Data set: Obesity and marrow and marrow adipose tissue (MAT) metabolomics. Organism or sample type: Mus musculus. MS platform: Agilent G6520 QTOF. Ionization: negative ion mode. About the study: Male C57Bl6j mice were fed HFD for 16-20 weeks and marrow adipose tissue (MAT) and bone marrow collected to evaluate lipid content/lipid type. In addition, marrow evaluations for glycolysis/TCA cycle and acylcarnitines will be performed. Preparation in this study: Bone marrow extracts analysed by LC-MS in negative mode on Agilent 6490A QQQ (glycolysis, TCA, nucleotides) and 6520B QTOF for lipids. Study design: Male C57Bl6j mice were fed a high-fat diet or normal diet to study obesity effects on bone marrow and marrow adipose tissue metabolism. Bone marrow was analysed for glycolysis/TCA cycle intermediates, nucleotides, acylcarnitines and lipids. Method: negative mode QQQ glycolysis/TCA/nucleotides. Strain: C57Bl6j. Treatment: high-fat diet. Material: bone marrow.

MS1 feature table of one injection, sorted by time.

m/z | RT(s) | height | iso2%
188.035 | 198 | 1.3e3 | -
830.499 | 199 | 4.1e3 | -
796.544 | 199 | 4.0e3 | 22
219.139 | 199 | 3.9e3 | -
369.189 | 199 | 3.2e3 | -
372.198 | 199 | 1.1e3 | -
381.247 | 200 | 2.9e3 | -
794.534 | 200 | 1.8e3 | -
647.323 | 201 | 2.5e3 | 21
315.248 | 202 | 2.3e3 | -
768.520 | 203 | 2.2e3 | -
349.202 | 203 | 1.6e3 | -
450.208 | 204 | 5.0e3 | -
239.166 | 205 | 3.6e3 | -
488.185 | 205 | 1.4e3 | -
289.131 | 205 | 1.1e3 | -
187.131 | 206 | 3.7e3 | -
772.546 | 206 | 2.2e3 | 65
126.021 | 206 | 2.0e3 | -
291.186 | 206 | 1.8e3 | -
167.108 | 207 | 2.6e3 | -
643.291 | 207 | 2.2e3 | -
645.304 | 208 | 1.8e3 | -
339.250 | 209 | 3.1e3 | -
213.151 | 209 | 2.4e3 | -
746.530 | 209 | 1.7e3 | -
744.519 | 209 | 1.6e3 | -
551.209 | 209 | 1.3e3 | -
367.212 | 209 | 1.2e3 | -
59.014 | 210 | 2.9e3 | -
384.248 | 210 | 1.2e3 | -
222.132 | 211 | 2.2e3 | -
355.231 | 211 | 2.1e3 | -
273.137 | 211 | 2.0e3 | -
732.484 | 211 | 2.0e3 | -
640.405 | 211 | 1.6e3 | -
313.237 | 211 | 1.4e3 | -
586.344 | 212 | 3.4e3 | -
392.218 | 212 | 2.7e3 | -
419.223 | 212 | 1.8e3 | -
657.280 | 212 | 1.4e3 | -
557.312 | 213 | 3.5e3 | -
486.186 | 214 | 3.3e3 | -
395.233 | 214 | 1.4e3 | -
318.103 | 214 | 1.3e3 | -
377.233 | 215 | 5.1e3 | -
218.049 | 215 | 2.9e3 | -
269.247 | 215 | 1.6e3 | -
734.499 | 215 | 1.5e3 | -
417.224 | 215 | 1.2e3 | -
265.065 | 215 | 1.2e3 | -
233.119 | 216 | 5.0e3 | -
381.260 | 216 | 4.3e3 | -
373.196 | 216 | 1.6e3 | -
733.487 | 216 | 1.2e3 | -
325.186 | 217 | 3.4e3 | -
355.239 | 217 | 2.2e3 | -
415.226 | 217 | 2.2e3 | -
259.124 | 217 | 1.3e3 | -
360.222 | 217 | 1.3e3 | -
316.196 | 218 | 2.1e3 | -
277.212 | 218 | 1.9e3 | -
141.092 | 218 | 1.1e3 | -
217.034 | 219 | 3.5e3 | -
311.164 | 219 | 2.6e3 | -
663.323 | 219 | 1.5e3 | -
275.056 | 220 | 4.5e3 | -
220.121 | 220 | 3.5e3 | -
327.228 | 220 | 3.1e3 | -
243.116 | 220 | 1.3e3 | -
273.131 | 220 | 1.3e3 | -
170.076 | 220 | 1.2e3 | -
558.314 | 220 | 1.2e3 | -
367.212 | 221 | 1.6e3 | -
174.046 | 221 | 1.4e3 | -
257.239 | 221 | 1.4e3 | -
425.259 | 221 | 1.3e3 | -
772.428 | 221 | 1.2e3 | -
204.985 | 222 | 2.4e3 | -
177.093 | 222 | 1.5e3 | -
230.080 | 222 | 1.2e3 | -
392.212 | 223 | 2.1e3 | -
171.103 | 223 | 2.1e3 | -
291.167 | 223 | 1.5e3 | -
337.127 | 223 | 1.4e3 | -
331.184 | 223 | 1.4e3 | -
376.216 | 223 | 1.3e3 | -
243.173 | 224 | 3.5e3 | -
303.143 | 224 | 2.5e3 | -
98.007 | 224 | 2.5e3 | -
150.041 | 224 | 2.2e3 | -
229.092 | 224 | 1.9e3 | -
207.008 | 224 | 1.7e3 | -
394.226 | 224 | 1.3e3 | -
206.049 | 225 | 2.4e3 | -
176.044 | 225 | 1.8e3 | -
127.015 | 225 | 1.5e3 | -
145.086 | 225 | 1.2e3 | -
277.158 | 226 | 3.5e3 | -
266.056 | 226 | 3.4e3 | -
316.119 | 226 | 3.4e3 | -
249.035 | 226 | 2.2e3 | -
395.241 | 226 | 2.1e3 | -
129.092 | 226 | 1.7e3 | -
379.103 | 226 | 1.3e3 | -
423.211 | 226 | 1.1e3 | -
393.228 | 227 | 5.1e3 | -
450.096 | 227 | 2.9e3 | -
214.066 | 227 | 2.8e3 | -
425.165 | 227 | 2.6e3 | -
263.141 | 227 | 1.9e3 | -
342.165 | 227 | 1.5e3 | -
317.130 | 227 | 1.4e3 | -
330.229 | 227 | 1.3e3 | -
586.096 | 228 | 3.5e3 | -
159.102 | 228 | 1.8e3 | -
489.250 | 228 | 1.3e3 | -
451.205 | 228 | 1.3e3 | -
459.171 | 228 | 1.1e3 | -
462.977 | 229 | 2.3e3 | -
222.085 | 229 | 1.9e3 | -
286.042 | 229 | 1.4e3 | -
383.245 | 230 | 5.0e3 | -
279.081 | 230 | 5.0e3 | -
635.287 | 230 | 3.0e3 | -
149.987 | 230 | 1.7e3 | -
421.213 | 230 | 1.3e3 | -
111.020 | 230 | 1.3e3 | -
364.194 | 230 | 1.3e3 | -
427.168 | 230 | 1.3e3 | -
321.098 | 231 | 1.7e3 | -
458.183 | 231 | 1.4e3 | -
374.193 | 231 | 1.3e3 | -
229.087 | 232 | 1.9e3 | -
187.123 | 232 | 1.8e3 | -
340.225 | 232 | 1.4e3 | -
479.165 | 232 | 1.4e3 | -
261.050 | 232 | 1.3e3 | -
482.317 | 232 | 1.3e3 | -
419.220 | 233 | 2.3e3 | -
452.105 | 233 | 2.1e3 | -
342.159 | 233 | 1.7e3 | -
384.245 | 233 | 1.4e3 | -
561.096 | 233 | 1.3e3 | -
379.093 | 234 | 1.5e3 | -
185.083 | 234 | 1.5e3 | -
112.052 | 235 | 3.0e3 | -
414.222 | 235 | 1.7e3 | -
406.202 | 235 | 1.6e3 | -
61.989 | 235 | 1.5e3 | -
293.078 | 235 | 1.4e3 | -
464.976 | 236 | 2.5e3 | -
485.307 | 236 | 2.3e3 | -
198.075 | 237 | 2.6e3 | -
269.247 | 237 | 1.3e3 | -
349.194 | 237 | 1.3e3 | -
425.257 | 237 | 1.1e3 | -
226.968 | 238 | 1.4e3 | -
373.191 | 238 | 1.2e3 | -
239.081 | 239 | 3.5e3 | -
397.255 | 239 | 2.9e3 | -
291.159 | 239 | 1.9e3 | -
420.114 | 239 | 1.1e3 | -
227.140 | 240 | 4.4e3 | -
654.262 | 240 | 1.4e3 | -
445.219 | 240 | 1.3e3 | -
427.176 | 240 | 1.3e3 | -
418.115 | 241 | 2.4e3 | -
365.207 | 241 | 1.7e3 | -
188.024 | 241 | 1.5e3 | -
247.108 | 241 | 1.5e3 | -
405.208 | 242 | 3.6e3 | -
215.139 | 242 | 1.8e3 | -
245.102 | 242 | 1.6e3 | -
303.145 | 242 | 1.3e3 | -
242.177 | 243 | 2.4e3 | -
326.206 | 243 | 1.6e3 | -
174.047 | 243 | 1.3e3 | -
229.149 | 244 | 2.9e3 | -
279.077 | 244 | 2.8e3 | -
407.209 | 244 | 2.6e3 | -
354.233 | 244 | 2.0e3 | -
311.171 | 244 | 1.9e3 | -
291.153 | 244 | 1.5e3 | -
642.316 | 244 | 1.1e3 | -
431.221 | 244 | 1.1e3 | -
223.078 | 245 | 3.2e3 | -
406.207 | 245 | 2.0e3 | -
367.213 | 245 | 1.5e3 | -
423.102 | 245 | 1.5e3 | -
294.181 | 245 | 1.3e3 | -
187.115 | 245 | 1.3e3 | -
426.155 | 245 | 1.2e3 | -
433.232 | 245 | 1.2e3 | -
389.202 | 246 | 4.1e3 | -
393.221 | 246 | 2.5e3 | -
261.126 | 246 | 2.1e3 | -
694.415 | 246 | 1.8e3 | -
461.219 | 247 | 2.0e3 | -
371.240 | 248 | 3.3e3 | -
540.340 | 248 | 1.4e3 | -
465.191 | 249 | 1.5e3 | -
171.007 | 250 | 2.5e3 | -
452.105 | 250 | 1.5e3 | -
320.069 | 250 | 1.2e3 | -
255.050 | 250 | 1.2e3 | -
294.072 | 251 | 4.6e3 | -
229.147 | 251 | 2.2e3 | -
235.110 | 251 | 1.9e3 | -
213.125 | 251 | 1.4e3 | -
640.382 | 251 | 1.2e3 | -
392.170 | 251 | 2.2e3 | -
502.246 | 251 | 1.8e3 | -
275.106 | 251 | 1.2e3 | -
94.925 | 251 | 1.1e3 | -
437.078 | 252 | 1.9e3 | -
473.261 | 252 | 1.7e3 | -
275.102 | 252 | 1.3e3 | -
221.093 | 253 | 2.4e3 | -
192.990 | 253 | 1.7e3 | -
357.216 | 253 | 1.6e3 | -
427.251 | 253 | 1.4e3 | -
241.121 | 255 | 2.8e3 | -
92.928 | 255 | 2.0e3 | -
243.170 | 255 | 1.4e3 | -
447.197 | 257 | 4.3e3 | -
318.073 | 257 | 2.1e3 | -
223.977 | 257 | 1.5e3 | -
406.202 | 257 | 1.2e3 | -
469.293 | 257 | 1.1e3 | -
150.887 | 258 | 1.1e3 | -
377.088 | 259 | 2.8e3 | -
173.009 | 259 | 2.4e3 | -
259.130 | 259 | 1.4e3 | -
196.029 | 260 | 3.6e3 | -
266.149 | 261 | 1.2e3 | -
355.236 | 261 | 1.1e3 | -
293.080 | 262 | 1.6e3 | -
300.041 | 262 | 1.4e3 | -
160.842 | 262 | 1.1e3 | -
178.019 | 263 | 4.4e3 | -
428.184 | 263 | 1.5e3 | -
187.110 | 264 | 3.1e3 | -
201.128 | 264 | 2.5e3 | -
318.071 | 264 | 1.7e3 | -
486.137 | 264 | 1.6e3 | -
470.268 | 264 | 1.1e3 | -
417.169 | 265 | 2.8e3 | -
327.031 | 265 | 2.5e3 | -
582.139 | 265 | 1.4e3 | -
397.239 | 265 | 1.3e3 | -
524.181 | 266 | 1.8e3 | -
341.010 | 266 | 1.8e3 | -
337.208 | 266 | 1.4e3 | -
139.985 | 266 | 1.3e3 | -
343.207 | 266 | 1.2e3 | -
306.059 | 267 | 1.3e3 | -
247.043 | 268 | 4.3e3 | -
208.936 | 268 | 1.3e3 | -
279.144 | 268 | 1.2e3 | -
421.221 | 268 | 1.2e3 | -
371.230 | 269 | 1.3e3 | -
261.133 | 269 | 1.2e3 | -
111.018 | 269 | 1.2e3 | -
231.135 | 270 | 2.5e3 | -
172.958 | 270 | 1.4e3 | -
414.071 | 271 | 2.5e3 | -
395.105 | 271 | 2.0e3 | -
238.028 | 271 | 1.1e3 | -
217.119 | 272 | 1.4e3 | -
285.111 | 273 | 1.9e3 | -
168.016 | 273 | 1.2e3 | -
410.130 | 274 | 3.4e3 | 15
134.895 | 274 | 1.3e3 | -
394.118 | 274 | 1.2e3 | -
251.104 | 274 | 1.1e3 | -
599.316 | 275 | 1.7e3 | -
235.042 | 275 | 1.4e3 | -
466.127 | 276 | 1.6e3 | -
433.977 | 276 | 1.4e3 | -
295.231 | 276 | 1.1e3 | -
558.992 | 277 | 2.5e3 | -
189.034 | 277 | 2.2e3 | -
394.109 | 277 | 1.4e3 | -
288.977 | 277 | 1.2e3 | -
537.010 | 278 | 3.9e3 | 31
374.039 | 281 | 4.5e3 | 16
394.101 | 282 | 1.4e3 | -
874.100 | 283 | 4.9e3 | 42
398.018 | 283 | 1.3e3 | -
896.082 | 284 | 3.4e3 | 43
132.012 | 284 | 2.5e3 | -
106.981 | 285 | 1.4e3 | -
646.052 | 286 | 4.7e3 | 31
918.064 | 286 | 2.9e3 | 39
668.032 | 288 | 4.1e3 | 43
963.413 | 288 | 1.3e3 | -
115.074 | 289 | 1.2e3 | -
655.345 | 289 | 1.2e3 | -
1087.044 | 289 | 1.1e3 | -
544.273 | 289 | 1.1e3 | -
79.958 | 290 | 3.0e3 | -
940.047 | 290 | 2.6e3 | 38
690.015 | 291 | 4.9e3 | 31
119.051 | 291 | 1.8e3 | -
235.037 | 291 | 1.3e3 | -
840.005 | 291 | 1.2e3 | -
962.028 | 292 | 2.5e3 | 41
265.049 | 292 | 2.2e3 | -
580.974 | 292 | 1.4e3 | -
547.014 | 292 | 1.4e3 | -
327.065 | 293 | 1.6e3 | -
568.996 | 293 | 1.3e3 | -
1109.024 | 294 | 1.4e3 | 51
984.010 | 295 | 3.8e3 | 39
1131.008 | 295 | 2.0e3 | 45
145.993 | 295 | 1.8e3 | -
164.000 | 296 | 4.7e3 | -
457.995 | 296 | 2.8e3 | -
126.105 | 296 | 1.2e3 | -
170.045 | 297 | 1.1e3 | -
1152.991 | 298 | 2.9e3 | -
1154.988 | 298 | 1.4e3 | -
190.054 | 298 | 1.3e3 | -
275.006 | 298 | 1.3e3 | -
772.956 | 298 | 1.2e3 | -
310.998 | 299 | 3.5e3 | -
376.970 | 299 | 2.4e3 | -
200.055 | 299 | 1.2e3 | -
918.951 | 300 | 3.9e3 | -
773.950 | 300 | 1.5e3 | -
1063.951 | 301 | 2.7e3 | 70
287.932 | 301 | 2.0e3 | -
131.083 | 301 | 1.8e3 | -
1123.905 | 301 | 1.6e3 | -
1121.908 | 301 | 1.5e3 | -
575.909 | 302 | 1.5e3 | -
146.066 | 302 | 1.2e3 | -
920.948 | 302 | 1.1e3 | -
604.993 | 302 | 1.1e3 | -
305.046 | 303 | 2.0e3 | -
626.953 | 303 | 1.6e3 | -
523.965 | 303 | 1.2e3 | -
368.958 | 304 | 3.6e3 | -
974.912 | 304 | 3.4e3 | -
476.963 | 304 | 2.7e3 | -
434.929 | 304 | 2.3e3 | -
370.954 | 304 | 1.7e3 | -
917.955 | 304 | 1.5e3 | -
517.950 | 304 | 1.3e3 | -
581.932 | 304 | 1.1e3 | -
292.988 | 305 | 2.6e3 | -
1036.864 | 305 | 1.5e3 | -
623.960 | 306 | 2.5e3 | -
176.012 | 306 | 1.3e3 | -
1032.869 | 307 | 2.2e3 | -
831.909 | 307 | 2.1e3 | -
662.952 | 307 | 1.5e3 | -
292.060 | 308 | 2.2e3 | -
311.979 | 308 | 1.4e3 | -
262.070 | 308 | 1.1e3 | -
976.908 | 309 | 3.6e3 | -
1181.861 | 309 | 1.3e3 | -
515.955 | 310 | 2.2e3 | -
353.009 | 310 | 1.6e3 | -
978.905 | 310 | 1.4e3 | -
830.912 | 310 | 1.4e3 | -
450.958 | 310 | 1.3e3 | -
536.919 | 311 | 1.5e3 | -
828.914 | 311 | 1.5e3 | -
329.239 | 311 | 1.3e3 | -
347.890 | 311 | 1.3e3 | -
181.010 | 312 | 1.5e3 | -
484.875 | 313 | 1.9e3 | -
345.891 | 313 | 1.7e3 | -
1094.822 | 313 | 1.7e3 | -
575.911 | 313 | 1.6e3 | -
156.029 | 313 | 1.5e3 | -
238.027 | 313 | 1.5e3 | -
369.941 | 314 | 1.2e3 | -
59.014 | 315 | 3.8e3 | -
146.985 | 315 | 1.5e3 | -
888.872 | 315 | 1.1e3 | -
426.916 | 316 | 2.9e3 | -
142.022 | 316 | 1.1e3 | -
889.867 | 317 | 2.7e3 | 31
492.889 | 317 | 1.4e3 | -
236.021 | 318 | 1.6e3 | -
327.064 | 318 | 1.3e3 | -
246.983 | 318 | 1.3e3 | -
625.956 | 318 | 1.3e3 | -
288.015 | 319 | 1.5e3 | -
618.764 | 319 | 1.3e3 | -
1034.868 | 320 | 2.5e3 | -
1092.823 | 320 | 2.0e3 | -
221.022 | 320 | 1.2e3 | -
428.913 | 321 | 2.1e3 | -
1150.777 | 321 | 1.5e3 | -
221.959 | 321 | 1.5e3 | -
187.043 | 322 | 1.5e3 | -
